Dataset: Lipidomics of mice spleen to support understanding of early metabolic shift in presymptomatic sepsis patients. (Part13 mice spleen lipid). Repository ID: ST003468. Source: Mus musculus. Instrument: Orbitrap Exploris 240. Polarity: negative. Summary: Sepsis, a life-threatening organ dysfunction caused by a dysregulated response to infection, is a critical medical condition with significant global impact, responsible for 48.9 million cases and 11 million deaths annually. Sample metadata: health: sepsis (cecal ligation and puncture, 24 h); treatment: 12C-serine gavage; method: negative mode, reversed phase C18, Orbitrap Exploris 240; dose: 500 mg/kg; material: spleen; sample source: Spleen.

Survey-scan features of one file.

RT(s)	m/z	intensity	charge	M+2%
609	1127.167	1.9e5	1	94
609	882.554	1.3e5	1	-
610	898.578	6.9e5	1	15
610	1007.165	6.9e5	1	83
610	896.154	6.4e5	1	-
610	1092.059	2.4e5	1	72
610	888.550	1.3e5	1	45
610	847.581	1.3e5	-	-
611	1079.188	3.8e5	-	-
611	1004.170	2.0e5	1	33
611	784.511	1.8e5	1	-
611	1083.189	1.3e5	1	-
611	717.527	8.1e5	-	-
611	960.549	3.6e5	1	-
611	846.480	1.2e5	-	-
612	966.565	2.2e5	-	-
613	856.606	5.6e5	1	18
613	718.529	1.8e5	1	-
615	1088.158	1.6e5	1	93
615	1188.135	1.4e5	-	-
615	956.121	1.3e5	-	-
616	953.122	2.5e5	-	-
616	1140.154	2.2e5	1	62
616	1061.139	1.2e5	-	-
616	1206.060	1.5e5	1	101
616	303.939	1.3e5	-	-
617	1187.134	1.5e5	-	-
617	1063.137	1.4e5	1	56
618	1139.150	2.3e5	-	-
618	954.122	2.2e5	1	-
618	1196.031	1.7e5	1	-
618	1189.133	1.4e5	1	44
618	1198.029	2.5e5	1	67
622	926.081	4.7e5	1	107
622	918.052	1.6e5	1	78
622	916.053	1.3e5	1	-
622	917.185	6.6e5	1	65
622	736.528	5.1e5	1	-
622	936.110	3.8e5	1	80
622	988.045	3.6e5	1	63
